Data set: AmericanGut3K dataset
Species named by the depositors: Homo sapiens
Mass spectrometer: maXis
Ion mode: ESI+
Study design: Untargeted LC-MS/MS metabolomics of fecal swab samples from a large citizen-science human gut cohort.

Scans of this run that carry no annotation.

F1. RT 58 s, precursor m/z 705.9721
- 705.981: 0.505
- 665.969: 0.049
- 659.990: 0.049
- 645.011: 0.202
- 644.012: 1.000
- 622.032: 0.054
- 602.019: 0.262
- 583.019: 0.040
- 582.026: 0.048
- 558.861: 0.039
- 496.805: 0.052
- 449.724: 0.049
- 84.912: 0.044
- 83.019: 0.044

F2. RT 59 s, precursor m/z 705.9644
- 679.014: 0.072
- 645.028: 0.116
- 644.011: 1.000
- 602.029: 0.116
- 564.976: 0.059
- 553.286: 0.059
- 519.994: 0.067
- 497.971: 0.064
- 399.951: 0.069
- 393.975: 0.085
- 347.242: 0.098
- 319.123: 0.082
- 227.955: 0.067
- 88.074: 0.075

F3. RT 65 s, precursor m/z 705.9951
- 660.452: 0.078
- 645.003: 0.274
- 644.013: 1.000
- 602.001: 0.072
- 573.461: 0.099
- 542.013: 0.075
- 393.974: 0.142
- 369.875: 0.099
- 336.958: 0.066
- 283.950: 0.096
- 283.831: 0.108
- 281.953: 0.081
- 253.942: 0.066
- 207.984: 0.105

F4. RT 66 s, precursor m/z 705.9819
- 705.982: 0.494
- 665.997: 0.038
- 645.021: 0.175
- 644.968: 0.043
- 644.010: 1.000
- 633.452: 0.039
- 622.024: 0.045
- 603.026: 0.058
- 602.021: 0.090
- 494.033: 0.049
- 458.055: 0.032
- 413.975: 0.034
- 393.969: 0.047
- 376.765: 0.047

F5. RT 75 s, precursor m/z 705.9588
- 703.987: 0.088
- 645.017: 0.075
- 644.007: 1.000
- 636.266: 0.060
- 602.021: 0.146
- 599.959: 0.060
- 582.027: 0.088
- 571.771: 0.060
- 435.984: 0.083
- 274.930: 0.073
- 247.932: 0.064
- 197.953: 0.099
- 88.114: 0.073
- 84.964: 0.062

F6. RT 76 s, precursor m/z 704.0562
- 683.970: 0.034
- 646.026: 0.050
- 645.013: 0.125
- 644.972: 0.034
- 644.011: 1.000
- 616.258: 0.038
- 602.031: 0.128
- 596.447: 0.035
- 594.807: 0.031
- 533.949: 0.030
- 456.998: 0.033
- 373.956: 0.060
- 354.936: 0.046
- 202.020: 0.035

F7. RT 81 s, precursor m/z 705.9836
- 705.977: 0.915
- 701.002: 0.073
- 648.897: 0.088
- 644.008: 1.000
- 624.681: 0.065
- 622.907: 0.086
- 622.016: 0.155
- 617.990: 0.062
- 602.025: 0.153
- 562.010: 0.122
- 549.592: 0.062
- 540.027: 0.067
- 517.998: 0.070
- 473.684: 0.078

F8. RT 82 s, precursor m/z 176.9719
- 174.985: 0.531
- 167.987: 0.367
- 166.982: 1.000
- 149.010: 0.551
- 148.076: 0.551
- 140.003: 0.388
- 120.981: 0.592
- 119.049: 0.531
- 117.933: 0.490
- 116.932: 0.469
- 114.990: 0.633
- 100.993: 0.408
- 88.045: 0.347
- 84.958: 0.959

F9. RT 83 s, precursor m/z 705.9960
- 700.614: 0.085
- 645.059: 0.110
- 645.008: 0.142
- 644.948: 0.077
- 644.103: 0.090
- 644.007: 1.000
- 643.828: 0.082
- 643.743: 0.066
- 590.802: 0.079
- 582.023: 0.118
- 532.039: 0.068
- 434.984: 0.090
- 271.932: 0.079
- 186.967: 0.077

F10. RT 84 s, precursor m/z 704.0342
- 685.974: 0.068
- 684.900: 0.039
- 645.018: 0.093
- 644.011: 1.000
- 602.017: 0.057
- 501.769: 0.044
- 478.000: 0.053
- 457.982: 0.058
- 455.979: 0.039
- 397.086: 0.042
- 266.983: 0.047
- 123.996: 0.049
- 84.960: 0.050
- 80.950: 0.039

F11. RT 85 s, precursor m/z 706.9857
- 686.018: 0.133
- 685.985: 0.108
- 646.020: 0.083
- 645.011: 0.503
- 644.014: 1.000
- 603.036: 0.080
- 602.025: 0.142
- 601.988: 0.096
- 551.819: 0.083
- 543.953: 0.077
- 456.022: 0.089
- 398.713: 0.080
- 313.293: 0.077
- 288.991: 0.077

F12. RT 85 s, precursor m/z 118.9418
- 118.945: 0.741
- 78.981: 1.000
- 74.946: 0.926

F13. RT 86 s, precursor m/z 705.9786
- 705.983: 0.620
- 659.252: 0.052
- 645.010: 0.276
- 644.012: 1.000
- 643.928: 0.087
- 634.425: 0.064
- 622.013: 0.052
- 602.019: 0.093
- 570.882: 0.060
- 542.843: 0.070
- 414.926: 0.056
- 412.958: 0.056
- 373.958: 0.080
- 172.025: 0.050

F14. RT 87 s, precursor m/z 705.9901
- 705.985: 0.485
- 645.004: 0.109
- 644.012: 1.000
- 643.931: 0.052
- 641.021: 0.086
- 604.734: 0.058
- 602.024: 0.182
- 582.018: 0.101
- 558.854: 0.060
- 489.888: 0.054
- 486.769: 0.056
- 314.914: 0.052
- 190.975: 0.052
- 148.049: 0.049

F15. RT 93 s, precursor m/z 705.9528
- 685.959: 0.096
- 679.509: 0.054
- 648.027: 0.058
- 645.012: 0.263
- 644.013: 1.000
- 627.732: 0.051
- 622.027: 0.065
- 603.025: 0.100
- 602.018: 0.093
- 556.957: 0.065
- 518.001: 0.049
- 271.933: 0.047
- 268.986: 0.056
- 268.923: 0.044

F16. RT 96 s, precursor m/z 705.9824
- 705.980: 0.135
- 645.010: 0.113
- 644.007: 1.000
- 622.020: 0.079
- 602.000: 0.068
- 581.442: 0.063
- 525.981: 0.065
- 435.999: 0.051
- 433.984: 0.060
- 371.917: 0.058
- 349.919: 0.058
- 326.905: 0.053
- 266.991: 0.048
- 168.003: 0.051

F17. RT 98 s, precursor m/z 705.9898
- 665.976: 0.049
- 646.022: 0.029
- 645.019: 0.137
- 644.011: 1.000
- 643.920: 0.048
- 602.050: 0.077
- 602.019: 0.078
- 595.223: 0.027
- 544.818: 0.026
- 513.407: 0.030
- 412.902: 0.028
- 188.010: 0.026
- 145.938: 0.035
- 125.037: 0.039

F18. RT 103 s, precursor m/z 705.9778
- 705.983: 0.346
- 664.106: 0.048
- 645.017: 0.207
- 644.012: 1.000
- 643.935: 0.067
- 623.373: 0.038
- 622.017: 0.036
- 616.439: 0.052
- 456.291: 0.038
- 394.979: 0.043
- 247.931: 0.064
- 246.922: 0.043
- 185.951: 0.043
- 125.988: 0.035

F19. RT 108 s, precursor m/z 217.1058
- 217.106: 1.000
- 215.090: 0.090
- 212.959: 0.079
- 190.122: 0.059
- 179.956: 0.056
- 176.928: 0.130
- 157.923: 0.048
- 146.087: 0.079
- 128.988: 0.071

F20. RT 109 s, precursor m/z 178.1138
- 150.009: 0.160
- 140.895: 0.160
- 125.962: 0.150
- 119.048: 1.000
- 91.054: 0.326
- 90.040: 0.128

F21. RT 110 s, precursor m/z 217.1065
- 217.104: 1.000
- 205.941: 0.077
- 204.137: 0.062
- 194.941: 0.086
- 192.010: 0.080
- 163.035: 0.111
- 158.998: 0.071
- 157.034: 0.080
- 153.089: 0.108
- 129.956: 0.058
- 127.003: 0.102
- 118.943: 0.080

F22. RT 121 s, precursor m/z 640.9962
- 640.996: 1.000
- 633.282: 0.301
- 615.479: 0.466
- 608.652: 0.329
- 607.604: 0.356
- 596.741: 0.274
- 541.997: 0.274
- 479.915: 0.343
- 468.765: 0.397
- 455.981: 0.370
- 435.984: 0.425
- 394.083: 0.288
- 270.918: 0.260
- 254.925: 0.370

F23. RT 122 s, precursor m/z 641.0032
- 620.873: 0.490
- 603.027: 0.490
- 602.031: 1.000
- 582.031: 0.490
- 578.833: 0.449
- 546.740: 0.775
- 540.009: 0.612
- 526.746: 0.490
- 521.972: 0.510
- 512.746: 0.694
- 384.816: 0.592
- 342.982: 0.469
- 341.672: 0.673
- 268.983: 0.469

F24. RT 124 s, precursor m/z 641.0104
- 641.006: 1.000
- 622.034: 0.233
- 603.016: 0.336
- 602.018: 0.689
- 595.724: 0.207
- 560.950: 0.259
- 520.014: 0.250
- 488.841: 0.319
- 435.978: 0.250
- 401.261: 0.233
- 351.965: 0.293
- 329.960: 0.198
- 289.908: 0.276
- 271.939: 0.216

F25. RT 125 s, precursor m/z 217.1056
- 217.104: 1.000
- 194.006: 0.141
- 193.003: 0.068
- 189.159: 0.058
- 186.924: 0.058
- 178.976: 0.070
- 178.180: 0.068
- 166.948: 0.056
- 159.030: 0.092
- 159.004: 0.056
- 150.014: 0.070
- 141.001: 0.066
- 131.063: 0.075

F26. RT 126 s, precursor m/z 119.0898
- 119.087: 0.971
- 91.055: 1.000

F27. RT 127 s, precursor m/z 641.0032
- 641.003: 1.000
- 631.518: 0.154
- 619.992: 0.201
- 602.016: 0.343
- 559.942: 0.136
- 543.914: 0.136
- 517.981: 0.148
- 496.821: 0.201
- 480.307: 0.130
- 458.896: 0.130
- 373.985: 0.130
- 322.813: 0.136
- 198.941: 0.172
- 196.979: 0.136

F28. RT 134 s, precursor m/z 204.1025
- 204.103: 1.000
- 200.963: 0.012
- 186.960: 0.013
- 177.111: 0.064
- 176.108: 0.396
- 176.078: 0.017
- 166.941: 0.016
- 163.943: 0.018
- 162.053: 0.020
- 159.984: 0.016
- 146.077: 0.015
- 141.054: 0.018
- 127.073: 0.013
- 87.042: 0.034

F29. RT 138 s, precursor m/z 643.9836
- 641.517: 0.229
- 641.003: 1.000
- 606.883: 0.229
- 602.033: 0.714
- 567.114: 0.186
- 522.949: 0.164
- 522.409: 0.229
- 519.765: 0.171
- 506.942: 0.193
- 401.053: 0.186
- 400.000: 0.250
- 328.024: 0.171
- 274.939: 0.421
- 267.041: 0.257

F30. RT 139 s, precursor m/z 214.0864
- 214.087: 1.000
- 189.996: 0.045
- 189.972: 0.057
- 187.065: 0.079
- 186.055: 0.077
- 184.047: 0.047
- 183.033: 0.069
- 179.989: 0.045
- 159.075: 0.047
- 158.061: 0.069
- 141.977: 0.045
- 131.002: 0.045
- 125.005: 0.057
- 84.959: 0.051

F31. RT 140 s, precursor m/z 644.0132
- 644.013: 1.000
- 641.502: 0.065
- 641.000: 0.275
- 602.032: 0.055
- 589.712: 0.063
- 581.917: 0.076
- 482.878: 0.055
- 440.985: 0.041
- 412.769: 0.041
- 337.997: 0.044
- 309.952: 0.065
- 252.915: 0.044
- 185.056: 0.048
- 176.038: 0.044

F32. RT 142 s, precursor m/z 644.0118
- 644.011: 1.000
- 641.511: 0.103
- 640.990: 0.162
- 640.893: 0.064
- 602.023: 0.134
- 566.805: 0.034
- 521.156: 0.034
- 515.285: 0.056
- 502.034: 0.039
- 501.990: 0.036
- 494.895: 0.040
- 452.887: 0.052
- 290.924: 0.035
- 230.095: 0.047

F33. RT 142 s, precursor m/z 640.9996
- 641.006: 0.421
- 602.019: 1.000
- 543.156: 0.355
- 539.000: 0.316
- 514.490: 0.408
- 509.937: 0.303
- 465.000: 0.329
- 445.479: 0.513
- 416.976: 0.382
- 341.180: 0.382
- 300.926: 0.500
- 287.905: 0.421
- 278.937: 0.513
- 219.112: 0.553

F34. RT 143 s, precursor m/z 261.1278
- 261.131: 1.000
- 250.936: 0.051
- 245.078: 0.066
- 245.041: 0.066
- 219.012: 0.105
- 199.026: 0.054
- 193.037: 0.063
- 170.944: 0.051
- 162.999: 0.068
- 149.095: 0.048
- 148.951: 0.080
- 82.944: 0.048

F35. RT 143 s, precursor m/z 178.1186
- 178.122: 1.000
- 154.941: 0.050
- 149.072: 0.059
- 128.949: 0.136
- 119.048: 0.174
- 91.053: 0.109

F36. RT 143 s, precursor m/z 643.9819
- 641.419: 0.492
- 641.017: 1.000
- 640.984: 0.475
- 618.975: 0.508
- 602.028: 0.869
- 589.914: 0.492
- 548.826: 0.557
- 517.999: 0.541
- 516.027: 0.508
- 441.243: 0.426
- 361.863: 0.574
- 351.002: 0.557
- 334.409: 0.606
- 154.124: 0.475

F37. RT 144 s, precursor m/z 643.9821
- 640.996: 1.000
- 629.825: 0.159
- 622.009: 0.196
- 618.099: 0.143
- 602.021: 0.360
- 593.814: 0.164
- 562.858: 0.227
- 517.996: 0.201
- 413.391: 0.153
- 409.940: 0.138
- 297.985: 0.138
- 284.958: 0.175
- 265.915: 0.169
- 224.964: 0.143

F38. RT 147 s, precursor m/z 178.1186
- 162.102: 0.270
- 155.030: 0.449
- 151.956: 0.236
- 146.959: 0.337
- 145.029: 0.337
- 136.932: 0.449
- 135.932: 0.460
- 119.048: 1.000
- 92.060: 0.247
- 91.052: 0.517
- 83.085: 0.180

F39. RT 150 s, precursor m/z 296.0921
- 296.093: 1.000
- 268.986: 0.048
- 268.061: 0.041
- 250.938: 0.050
- 237.072: 0.038
- 236.068: 0.122
- 236.009: 0.041
- 229.106: 0.054
- 226.055: 0.056
- 223.060: 0.042
- 219.022: 0.050
- 199.178: 0.041
- 180.078: 0.072
- 168.083: 0.056

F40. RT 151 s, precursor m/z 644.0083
- 644.011: 1.000
- 641.509: 0.057
- 640.998: 0.211
- 637.865: 0.042
- 634.040: 0.054
- 602.025: 0.164
- 582.023: 0.068
- 581.873: 0.057
- 539.009: 0.041
- 479.332: 0.069
- 451.798: 0.054
- 290.959: 0.041
- 288.924: 0.044
- 232.950: 0.049

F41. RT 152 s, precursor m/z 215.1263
- 215.125: 1.000
- 204.954: 0.044
- 170.075: 0.060
- 151.935: 0.044
- 151.012: 0.040
- 147.983: 0.060
- 137.130: 0.048
- 131.006: 0.038
- 107.090: 0.048
- 98.973: 0.038

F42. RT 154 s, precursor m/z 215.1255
- 215.124: 1.000
- 198.056: 0.065
- 192.952: 0.080
- 191.073: 0.075
- 189.034: 0.045
- 186.055: 0.045
- 158.094: 0.072
- 156.052: 0.077
- 149.937: 0.052
- 137.965: 0.050
- 127.965: 0.062
- 95.083: 0.052

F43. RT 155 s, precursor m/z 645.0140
- 645.018: 1.000
- 641.498: 0.286
- 622.017: 0.319
- 599.663: 0.275
- 597.784: 0.341
- 556.870: 0.264
- 539.253: 0.308
- 499.232: 0.308
- 451.238: 0.297
- 431.263: 0.231
- 426.668: 0.264
- 293.037: 0.352
- 266.073: 0.462
- 263.014: 0.308

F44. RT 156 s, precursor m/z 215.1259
- 215.125: 1.000
- 208.055: 0.067
- 159.015: 0.064
- 149.938: 0.042
- 149.019: 0.081
- 132.069: 0.059
- 131.928: 0.059
- 113.988: 0.057
- 88.077: 0.059

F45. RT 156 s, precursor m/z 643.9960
- 641.515: 0.361
- 641.005: 1.000
- 620.789: 0.218
- 617.502: 0.231
- 602.020: 0.238
- 564.428: 0.293
- 540.003: 0.245
- 521.992: 0.163
- 491.870: 0.170
- 489.046: 0.368
- 455.992: 0.170
- 378.022: 0.204
- 316.978: 0.231
- 287.940: 0.156

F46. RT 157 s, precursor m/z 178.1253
- 178.124: 1.000
- 160.034: 0.055
- 158.926: 0.052
- 154.943: 0.069
- 151.009: 0.079
- 150.013: 0.086
- 142.969: 0.071
- 119.085: 0.107
- 119.048: 0.048
- 118.949: 0.071
- 98.982: 0.071
- 97.992: 0.069

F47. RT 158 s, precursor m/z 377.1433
- 377.141: 1.000
- 355.178: 0.078
- 339.077: 0.078
- 329.065: 0.133
- 328.051: 0.069
- 321.136: 0.081
- 320.137: 0.069
- 319.136: 0.181
- 318.900: 0.094
- 278.940: 0.094
- 247.072: 0.072
- 229.063: 0.094
- 194.980: 0.092
- 176.995: 0.072

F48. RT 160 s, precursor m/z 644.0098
- 644.017: 1.000
- 641.494: 0.119
- 641.004: 0.194
- 622.227: 0.052
- 602.073: 0.102
- 602.013: 0.181
- 598.351: 0.052
- 537.827: 0.065
- 453.992: 0.071
- 451.325: 0.050
- 402.025: 0.052
- 287.948: 0.050
- 249.992: 0.069
- 186.968: 0.058

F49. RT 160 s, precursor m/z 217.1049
- 217.105: 1.000
- 214.002: 0.043
- 194.944: 0.049
- 181.073: 0.074
- 176.968: 0.046
- 164.910: 0.046
- 151.939: 0.133
- 145.022: 0.064
- 131.988: 0.087
- 102.969: 0.095

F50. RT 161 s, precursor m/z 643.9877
- 641.562: 0.446
- 641.505: 0.987
- 640.987: 1.000
- 640.815: 0.446
- 602.011: 0.487
- 590.526: 0.351
- 588.757: 0.432
- 580.970: 0.446
- 579.193: 0.365
- 537.997: 0.338
- 486.970: 0.338
- 383.762: 0.379
- 274.930: 0.324
- 268.993: 0.473

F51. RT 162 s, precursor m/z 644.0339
- 641.664: 0.271
- 641.490: 0.318
- 641.001: 1.000
- 602.024: 0.868
- 601.340: 0.279
- 562.017: 0.178
- 540.026: 0.271
- 518.013: 0.171
- 451.055: 0.233
- 337.771: 0.194
- 309.952: 0.233
- 261.944: 0.264
- 253.194: 0.217
- 171.077: 0.194

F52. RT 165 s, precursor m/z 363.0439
- 363.049: 1.000
- 353.062: 0.236
- 335.052: 0.843
- 318.101: 0.275
- 317.046: 0.236
- 302.080: 0.230
- 301.074: 0.191
- 231.992: 0.405
- 226.049: 0.405
- 208.037: 0.416
- 198.054: 0.242
- 195.972: 0.270
- 180.047: 0.292
- 179.093: 0.163

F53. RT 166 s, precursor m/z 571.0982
- 371.065: 0.012
- 363.009: 0.016
- 345.002: 0.021
- 326.988: 0.010
- 303.070: 0.062
- 302.076: 0.161
- 301.073: 1.000
- 295.012: 0.015
- 294.015: 0.022
- 293.013: 0.228
- 280.094: 0.018
- 279.091: 0.088
- 204.044: 0.014
- 124.088: 0.011

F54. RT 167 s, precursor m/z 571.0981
- 326.989: 0.011
- 303.073: 0.037
- 302.075: 0.132
- 301.073: 1.000
- 295.007: 0.013
- 294.020: 0.011
- 293.015: 0.145
- 279.092: 0.049
- 226.022: 0.010

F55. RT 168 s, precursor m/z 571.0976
- 319.079: 0.013
- 311.026: 0.013
- 303.070: 0.059
- 302.078: 0.144
- 301.073: 1.000
- 295.007: 0.028
- 294.015: 0.026
- 293.013: 0.199
- 279.092: 0.027
- 226.023: 0.011

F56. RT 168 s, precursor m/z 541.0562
- 273.028: 0.077
- 272.034: 0.145
- 271.032: 1.000
- 158.008: 0.013
- 157.014: 0.020
- 156.012: 0.531
- 116.028: 0.019
- 108.044: 0.016

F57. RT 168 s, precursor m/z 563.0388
- 364.010: 0.017
- 363.011: 0.059
- 346.992: 0.018
- 345.002: 0.057
- 326.997: 0.026
- 311.022: 0.021
- 295.009: 0.059
- 294.018: 0.089
- 293.014: 1.000
- 290.011: 0.021
- 279.092: 0.058
- 271.032: 0.127
- 270.996: 0.019
- 156.011: 0.085

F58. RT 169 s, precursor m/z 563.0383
- 363.006: 0.032
- 345.002: 0.043
- 326.991: 0.055
- 311.027: 0.087
- 295.012: 0.111
- 294.018: 0.085
- 293.014: 1.000
- 283.120: 0.022
- 280.096: 0.031
- 279.089: 0.047
- 272.032: 0.021
- 271.028: 0.140
- 199.957: 0.027
- 156.011: 0.044

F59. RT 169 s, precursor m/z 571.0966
- 512.026: 0.012
- 490.014: 0.013
- 326.984: 0.018
- 304.072: 0.010
- 303.070: 0.035
- 302.076: 0.153
- 301.073: 1.000
- 297.240: 0.011
- 295.007: 0.027
- 293.015: 0.253
- 263.962: 0.010
- 215.132: 0.015
- 156.016: 0.016
- 107.029: 0.014

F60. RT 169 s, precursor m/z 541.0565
- 528.976: 0.013
- 510.117: 0.015
- 451.036: 0.018
- 371.965: 0.016
- 324.936: 0.014
- 273.029: 0.096
- 272.035: 0.202
- 271.032: 1.000
- 158.007: 0.019
- 156.012: 0.511
- 123.081: 0.014
- 116.028: 0.042
- 109.050: 0.028
- 92.051: 0.035
